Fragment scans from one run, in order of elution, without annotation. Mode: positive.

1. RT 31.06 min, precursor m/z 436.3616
255.231;100, 256.235;21, 403.329;5

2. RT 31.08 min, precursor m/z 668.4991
283.263;100, 284.268;15, 653.485;23, 654.485;8, 668.505;7

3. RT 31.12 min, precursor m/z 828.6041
309.280;100, 310.284;58, 311.283;7, 439.124;6, 811.583;7, 812.577;22, 813.583;9, 828.610;68

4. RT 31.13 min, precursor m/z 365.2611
103.078;46, 105.969;14, 108.033;16, 110.057;80, 118.044;31, 122.069;94, 151.089;22, 222.855;20, 273.151;32, 277.208;37, 283.198;36, 285.873;19, 293.237;26, 295.272;18, 296.251;41, 307.109;45, 315.039;35, 322.272;20, 323.294;28, 330.306;28, 331.216;47, 331.287;43, 334.053;13, 340.043;18, 345.296;28, 347.311;20, 349.324;31, 350.135;23, 352.350;43, 362.246;21, 363.282;100

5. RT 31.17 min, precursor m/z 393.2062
91.042;5, 107.087;4, 116.052;100, 117.067;5, 149.028;4, 172.118;9, 377.315;13, 378.356;5, 391.191;5, 391.302;4

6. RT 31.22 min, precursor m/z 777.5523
107.083;12, 130.033;11, 133.083;16, 281.840;9, 284.290;11, 297.753;9, 298.262;10, 311.336;10, 313.305;42, 314.313;13, 320.243;8, 341.337;17, 341.780;14, 342.286;11, 353.221;15, 357.333;25, 364.283;10, 371.218;10, 383.236;8, 385.814;19, 397.236;10, 441.368;10, 486.826;9, 503.310;8, 515.475;8, 533.468;10, 591.362;8, 607.568;9, 635.894;8, 657.412;12, 699.408;8, 725.025;11, 743.516;8, 769.039;15, 769.550;33, 777.549;100

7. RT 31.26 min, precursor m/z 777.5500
117.092;68, 133.086;80, 269.279;24, 274.183;28, 283.181;15, 295.683;26, 313.307;68, 327.205;38, 341.345;41, 341.781;36, 353.213;28, 354.215;22, 357.336;74, 358.345;20, 363.796;41, 364.302;16, 364.792;23, 377.218;25, 385.799;18, 386.304;21, 397.250;21, 399.357;16, 421.236;16, 485.293;23, 503.354;17, 529.340;17, 573.349;21, 612.503;18, 621.493;25, 656.898;25, 657.920;22, 696.438;16, 769.031;99, 769.524;100, 770.022;58, 770.522;27

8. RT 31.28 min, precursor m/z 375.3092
91.047;19, 95.083;15, 100.070;12, 103.066;18, 107.046;14, 111.044;20, 116.046;15, 119.081;17, 147.087;21, 156.138;15, 253.955;8, 255.230;100, 256.232;19, 263.237;32, 283.144;12, 284.257;21, 295.006;6, 299.263;11, 303.267;12, 312.100;9, 312.689;10, 317.185;18, 350.061;9, 354.825;9, 355.296;8, 360.116;6, 360.891;6, 362.867;5, 373.112;18, 373.264;23, 373.773;6

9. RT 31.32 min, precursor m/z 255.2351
95.084;35, 105.994;5, 107.082;25, 133.087;42, 255.234;100

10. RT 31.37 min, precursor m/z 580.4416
117.084;5, 133.090;6, 171.136;4, 283.263;100, 284.266;29, 285.260;5, 323.283;4, 325.304;4, 371.312;4, 409.265;6, 451.325;5, 563.393;5, 564.466;5, 565.430;15, 566.422;7, 577.520;4, 578.656;6, 580.440;28

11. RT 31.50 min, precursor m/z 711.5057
117.090;10, 133.085;29, 265.167;10, 274.180;14, 283.190;9, 290.722;6, 295.694;11, 296.195;9, 309.192;9, 311.254;9, 313.307;34, 319.769;8, 339.713;9, 341.776;31, 342.283;6, 344.241;6, 353.217;13, 357.337;38, 358.337;6, 363.795;16, 364.284;10, 366.268;8, 371.233;6, 385.795;7, 386.804;7, 397.243;6, 507.421;6, 523.459;7, 590.872;12, 591.368;6, 694.462;7, 696.447;6, 702.988;45, 703.490;37, 703.995;9, 711.505;100

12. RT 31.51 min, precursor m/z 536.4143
109.064;4, 115.068;12, 116.110;4, 117.088;8, 171.189;7, 255.231;14, 270.309;8, 274.141;5, 282.314;7, 283.266;66, 284.334;17, 287.247;5, 298.345;21, 299.342;6, 300.206;5, 314.299;5, 327.202;4, 337.236;5, 347.253;4, 351.185;8, 353.213;6, 377.245;6, 433.150;5, 441.284;5, 465.477;4, 488.849;6, 495.261;8, 501.221;6, 504.387;5, 517.236;5, 519.437;6, 520.404;8, 521.403;11, 533.386;7, 534.327;10, 534.593;100

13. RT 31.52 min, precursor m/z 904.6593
117.094;40, 133.088;32, 277.173;26, 282.068;22, 290.263;21, 297.281;89, 298.292;100, 305.299;28, 344.065;41, 351.282;22, 355.273;33, 359.029;22, 364.330;29, 367.170;23, 385.253;22, 408.282;21, 429.082;23, 430.449;33, 455.095;37, 481.265;26, 508.383;26, 556.588;31, 592.509;29, 622.373;25, 638.596;26, 661.358;29, 667.626;29, 709.587;24, 743.447;31, 765.008;28, 855.603;29, 860.630;24, 861.532;23, 888.524;26, 888.701;45, 889.883;23

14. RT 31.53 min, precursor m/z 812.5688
112.123;22, 131.064;19, 135.120;24, 141.091;18, 273.187;21, 283.282;25, 287.204;20, 295.682;20, 299.042;20, 309.188;20, 322.777;18, 323.292;21, 338.257;20, 356.763;20, 357.768;23, 383.346;26, 390.309;18, 411.369;20, 417.815;25, 423.294;37, 439.128;27, 443.283;21, 452.842;20, 463.096;20, 590.387;19, 631.434;18, 679.431;18, 679.978;22, 717.574;20, 724.449;21, 760.539;21, 777.478;100, 778.469;21, 779.476;20, 796.545;20, 804.554;29

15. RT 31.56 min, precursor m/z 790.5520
97.102;16, 108.967;16, 109.104;31, 133.082;43, 254.137;23, 265.158;18, 279.189;20, 292.694;16, 293.712;16, 295.187;22, 295.685;18, 299.706;17, 306.269;17, 309.193;17, 311.316;17, 316.123;22, 339.326;52, 341.338;30, 346.269;23, 365.187;16, 369.365;40, 370.370;21, 376.804;25, 383.366;23, 397.229;17, 412.824;16, 413.376;21, 414.385;21, 454.879;16, 477.324;18, 502.984;17, 579.982;16, 605.553;100, 720.732;16, 771.415;19, 775.546;17

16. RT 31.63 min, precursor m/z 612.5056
117.088;12, 257.244;14, 265.174;8, 287.259;10, 301.276;43, 302.282;9, 309.282;25, 310.284;18, 311.290;19, 315.296;9, 321.245;11, 339.240;14, 340.246;11, 345.300;34, 355.074;18, 356.067;8, 361.295;7, 363.308;38, 371.223;10, 403.346;53, 404.358;12, 405.354;8, 413.277;8, 415.252;47, 416.241;8, 421.351;16, 461.378;15, 463.398;7, 479.402;7, 563.385;8, 595.481;59, 596.482;42, 597.469;14, 609.492;7, 610.197;8, 612.504;100

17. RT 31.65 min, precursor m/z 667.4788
101.057;17, 107.090;6, 133.086;22, 265.163;12, 274.174;8, 283.265;100, 284.273;19, 287.191;8, 295.691;16, 300.729;6, 309.206;8, 310.287;6, 311.294;97, 312.298;43, 313.311;25, 320.259;7, 327.198;9, 331.230;6, 341.781;6, 342.277;7, 353.209;8, 357.333;16, 358.338;8, 364.289;6, 371.228;6, 388.239;6, 401.362;6, 459.275;6, 461.313;5, 507.436;7, 546.839;11, 658.969;12, 659.461;18, 665.410;11, 665.614;8, 667.481;23

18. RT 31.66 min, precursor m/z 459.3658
45.926;5, 105.033;5, 107.078;9, 121.070;6, 143.085;5, 147.111;7, 155.176;5, 289.106;19, 291.237;4, 294.078;5, 296.224;5, 297.216;5, 299.207;5, 309.278;75, 310.283;9, 312.172;4, 315.162;7, 316.201;4, 335.245;5, 345.148;5, 363.204;5, 373.098;8, 401.225;100, 402.225;33, 404.303;4, 405.334;4, 414.345;5, 421.303;7, 425.045;5, 425.330;6, 430.334;5, 440.376;8, 441.326;6, 443.323;8, 444.340;6, 457.327;55

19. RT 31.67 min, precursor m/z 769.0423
95.078;32, 97.096;26, 133.095;21, 288.222;18, 297.273;49, 311.298;29, 317.714;21, 320.287;20, 327.197;27, 341.348;56, 349.201;22, 355.193;30, 363.310;21, 370.385;18, 374.198;22, 376.795;35, 377.296;27, 380.900;18, 384.358;23, 397.313;19, 399.367;21, 417.385;25, 421.946;19, 466.321;18, 473.845;22, 534.510;19, 590.537;34, 751.514;19, 755.574;51, 760.034;43, 760.531;43, 761.002;36, 765.577;30, 766.519;50, 767.512;100, 769.043;92

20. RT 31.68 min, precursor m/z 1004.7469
99.080;2, 102.035;1, 115.073;6, 133.083;1, 157.118;2, 318.137;3, 331.264;2, 333.225;1, 349.241;1, 354.164;1, 364.169;1, 373.184;3, 374.220;1, 389.294;2, 391.316;1, 397.312;1, 411.378;1, 413.224;1, 421.363;1, 431.198;1, 461.177;1, 465.195;2, 568.314;1, 578.305;2, 596.316;13, 597.302;4, 598.308;2, 599.428;1, 630.954;1, 798.083;1, 843.597;1, 971.517;1, 987.724;2, 988.744;4, 989.621;1, 1004.745;100

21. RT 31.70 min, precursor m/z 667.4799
117.090;38, 133.088;87, 265.165;35, 269.283;16, 274.188;15, 276.160;16, 283.263;61, 284.263;20, 295.692;26, 309.195;35, 311.290;73, 313.310;93, 314.315;26, 317.704;23, 319.765;16, 341.774;39, 342.275;18, 353.215;29, 357.336;74, 358.347;26, 363.786;19, 364.294;24, 385.809;16, 397.243;26, 441.276;17, 507.416;19, 546.844;35, 547.335;26, 658.966;100, 659.470;39, 659.966;36, 661.443;16, 667.475;97

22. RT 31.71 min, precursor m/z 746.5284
91.052;8, 95.085;11, 117.094;10, 133.080;29, 274.177;8, 283.303;16, 284.313;9, 291.214;8, 295.681;12, 296.193;7, 297.275;9, 309.175;7, 339.322;23, 340.340;8, 341.354;11, 353.208;12, 354.790;14, 377.295;13, 383.349;17, 397.243;15, 427.387;7, 441.277;8, 471.357;8, 613.390;10, 670.508;7, 717.009;7, 727.560;16, 728.559;9, 729.541;10, 738.027;20, 738.520;15, 739.009;16, 739.517;19, 743.557;7, 744.582;79, 746.536;100

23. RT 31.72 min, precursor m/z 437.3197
100.105;1, 105.079;1, 116.042;1, 117.094;1, 127.145;1, 133.110;1, 198.992;1, 255.211;1, 257.213;1, 264.159;1, 271.260;1, 292.201;1, 293.293;1, 298.228;1, 308.041;1, 311.238;1, 314.281;1, 320.270;1, 329.301;1, 341.287;1, 343.241;1, 357.161;1, 358.144;1, 359.305;1, 375.331;2, 383.431;1, 392.389;1, 401.358;1, 404.320;1, 405.376;1, 419.350;1, 420.146;1, 421.361;1, 422.338;1, 435.321;2, 437.323;100

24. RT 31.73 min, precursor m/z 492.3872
91.052;24, 107.091;24, 109.094;52, 115.074;80, 128.112;26, 130.158;66, 133.086;25, 140.080;24, 171.170;40, 172.139;42, 255.234;58, 263.164;36, 268.286;24, 270.322;42, 274.152;23, 283.283;100, 302.104;27, 307.348;24, 323.260;25, 341.350;48, 376.359;27, 383.086;24, 421.337;26, 421.667;24, 445.370;30, 448.122;27, 449.354;28, 455.338;36, 456.335;42, 459.352;48, 473.331;25, 474.393;24, 476.422;28, 477.346;27, 489.360;27, 490.419;49

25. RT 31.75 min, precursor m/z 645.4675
101.058;38, 117.096;15, 133.086;65, 254.143;15, 265.172;30, 283.177;16, 295.688;24, 300.225;15, 309.187;31, 311.225;14, 313.311;100, 314.313;31, 319.777;15, 327.206;15, 341.778;21, 344.245;15, 353.227;27, 357.342;77, 358.345;24, 363.786;22, 397.238;20, 415.254;15, 459.284;19, 507.415;19, 524.830;45, 591.373;16, 636.947;27, 637.451;19, 637.956;16, 643.414;14

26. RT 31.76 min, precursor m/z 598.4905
109.098;8, 120.082;5, 133.078;5, 135.039;7, 147.171;4, 283.173;4, 299.290;26, 300.307;7, 301.291;5, 309.194;9, 327.200;12, 343.325;11, 350.337;5, 351.329;5, 371.228;38, 372.231;7, 411.395;4, 415.261;10, 472.313;4, 493.407;4, 552.330;4, 578.339;4, 579.487;8, 580.355;22, 581.464;100, 582.459;45, 583.459;19, 596.367;10, 596.498;9, 598.484;77

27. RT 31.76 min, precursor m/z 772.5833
117.090;7, 297.281;100, 298.284;22, 755.552;21, 756.545;15, 765.872;6, 772.585;53

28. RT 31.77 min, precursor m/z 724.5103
109.104;12, 111.114;15, 117.091;15, 133.087;26, 265.165;32, 276.159;9, 283.174;10, 291.215;8, 295.301;12, 295.693;8, 296.205;13, 297.279;40, 309.190;19, 311.311;10, 317.704;26, 328.194;10, 332.782;9, 339.324;36, 344.249;8, 353.209;9, 354.789;14, 369.365;13, 376.805;16, 383.346;34, 398.809;9, 411.355;11, 537.487;29, 617.369;9, 679.441;8, 709.516;11, 711.548;19, 715.999;40, 716.498;18, 716.993;13, 722.510;57, 724.513;100

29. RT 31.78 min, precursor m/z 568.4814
107.053;5, 277.197;4, 297.278;14, 301.277;100, 302.279;16, 309.279;13, 310.277;8, 311.292;8, 313.304;5, 319.284;14, 320.279;5, 321.250;5, 327.189;9, 359.313;22, 360.319;8, 360.993;5, 371.220;24, 372.227;10, 417.366;7, 473.460;4, 550.399;5, 551.451;41, 552.466;11, 553.450;7, 566.352;5, 566.618;43, 568.486;26

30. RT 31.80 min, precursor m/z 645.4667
117.087;20, 133.086;97, 265.164;40, 269.280;13, 283.174;16, 295.691;20, 309.193;40, 311.232;14, 313.310;100, 314.321;18, 319.763;32, 327.203;16, 341.783;22, 342.282;16, 353.222;29, 357.337;59, 358.341;18, 363.792;17, 397.241;40, 485.297;14, 516.309;14, 524.830;34, 525.324;18, 635.383;20, 636.945;77, 637.450;40, 637.954;21, 639.428;13, 645.468;54

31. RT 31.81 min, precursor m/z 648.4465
117.092;27, 133.086;100, 265.170;23, 276.158;18, 283.174;22, 295.690;21, 309.192;25, 313.306;84, 314.317;20, 333.191;16, 341.773;26, 342.268;15, 344.247;16, 353.216;25, 357.335;59, 358.340;23, 363.789;20, 377.218;20, 397.243;17, 516.314;21, 524.825;18, 525.327;22, 636.954;33, 637.449;56, 637.970;19, 639.423;18, 639.938;15, 645.463;31, 645.963;47, 646.462;17, 648.437;42

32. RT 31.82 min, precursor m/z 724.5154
95.081;15, 111.120;14, 117.086;9, 133.094;11, 265.162;11, 274.182;8, 297.277;97, 309.199;19, 311.319;12, 321.747;8, 340.330;8, 343.745;10, 353.217;14, 354.789;9, 355.286;10, 357.756;9, 369.361;11, 370.228;9, 374.308;10, 376.798;18, 377.278;9, 383.356;21, 384.341;13, 397.241;14, 411.351;18, 441.266;9, 537.491;27, 590.875;12, 591.372;12, 650.430;8, 711.513;36, 715.986;40, 716.498;35, 717.016;14, 722.506;31, 724.511;100

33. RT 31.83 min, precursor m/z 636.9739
95.081;7, 113.050;7, 117.091;26, 283.160;9, 283.263;66, 284.262;9, 291.217;27, 292.219;6, 297.269;10, 305.168;6, 306.757;7, 307.227;5, 309.211;6, 311.295;100, 312.299;21, 313.312;6, 349.255;11, 367.255;8, 371.345;5, 407.303;16, 433.364;5, 447.303;7, 465.332;15, 491.264;6, 495.449;9, 523.383;12, 563.380;6, 601.508;5, 603.398;9, 617.415;8, 619.561;6, 623.505;11, 634.336;6, 634.470;15, 634.626;10, 635.433;34

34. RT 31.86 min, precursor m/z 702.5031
95.078;20, 97.098;14, 109.104;12, 111.114;9, 115.087;27, 117.090;20, 133.091;14, 177.111;12, 274.694;10, 285.290;13, 287.177;10, 295.290;13, 296.194;10, 309.188;24, 310.212;11, 317.708;11, 327.198;11, 329.304;25, 339.328;36, 340.339;14, 344.229;11, 353.215;18, 355.297;10, 369.371;12, 383.353;20, 397.237;24, 485.290;9, 568.850;10, 665.537;10, 683.538;43, 684.520;15, 693.987;38, 694.487;23, 695.003;14, 696.447;13, 700.556;100

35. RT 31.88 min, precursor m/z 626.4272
111.113;13, 117.091;31, 133.086;100, 254.139;14, 265.167;19, 276.158;13, 300.227;21, 309.192;32, 313.311;58, 314.312;25, 322.241;18, 342.276;14, 353.219;25, 354.224;13, 357.335;44, 358.339;17, 397.244;25, 415.254;17, 421.240;14, 441.287;15, 494.300;19, 494.794;15, 502.816;20, 503.319;20, 615.439;30, 623.460;14, 623.976;18

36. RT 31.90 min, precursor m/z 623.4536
117.090;47, 133.086;79, 265.170;38, 283.175;24, 295.689;27, 309.189;55, 313.310;100, 314.309;33, 317.709;17, 322.237;16, 327.206;19, 341.779;22, 353.211;47, 357.334;93, 358.346;23, 363.793;25, 371.231;17, 397.247;32, 441.270;17, 463.393;18, 494.298;24, 502.811;31, 503.316;22, 591.365;25, 608.377;18, 614.938;46, 615.434;42, 615.942;17, 623.447;41

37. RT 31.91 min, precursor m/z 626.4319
117.090;14, 133.085;51, 265.166;14, 267.003;11, 281.052;12, 283.180;14, 295.693;10, 297.080;11, 299.061;20, 309.190;25, 313.311;43, 314.315;19, 322.247;10, 341.779;12, 342.280;10, 344.252;15, 353.221;17, 355.068;72, 356.071;19, 357.341;30, 358.337;13, 371.102;100, 372.107;23, 373.094;14, 377.213;12, 397.243;17, 429.093;19, 445.124;16, 463.395;9, 502.810;9, 503.315;11, 614.939;11, 615.448;23, 623.956;10, 626.438;12

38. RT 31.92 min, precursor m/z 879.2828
116.052;7, 471.103;35, 472.107;17, 473.101;100, 474.104;23, 475.099;8

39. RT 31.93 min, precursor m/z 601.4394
101.059;14, 117.090;30, 133.085;80, 265.163;41, 283.176;19, 309.190;56, 310.191;15, 313.312;100, 314.311;25, 327.199;16, 353.218;54, 357.337;75, 371.219;27, 377.215;20, 397.245;36, 398.251;14, 415.258;19, 463.384;15, 472.285;25, 472.788;15, 485.301;14, 503.313;14, 547.335;27, 591.357;26, 592.918;20, 593.414;21, 599.475;16, 601.441;34

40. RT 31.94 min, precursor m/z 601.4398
89.054;18, 111.117;15, 117.092;28, 133.085;98, 265.165;36, 283.172;26, 309.196;42, 313.308;100, 314.315;30, 327.198;15, 341.780;35, 353.214;63, 357.336;81, 358.336;17, 377.211;17, 397.245;29, 401.365;15, 421.243;16, 441.278;22, 463.394;16, 472.287;34, 485.310;18, 503.309;17, 591.366;27, 592.915;20, 599.450;23, 601.437;23

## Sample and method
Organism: Bacteria (unidentified marine isolate)
Instrument: micrOTOF-Q II
Preparation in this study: Cultures in A1 liquid medium extracted with ethyl acetate; reverse phase C18 LC-MS on micrOTOF-Q II, electrospray positive mode.
Insecticidal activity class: C
Method: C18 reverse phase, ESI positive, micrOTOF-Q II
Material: bacterial culture extract
Extract: ethyl acetate
Medium: A1 liquid medium
Title: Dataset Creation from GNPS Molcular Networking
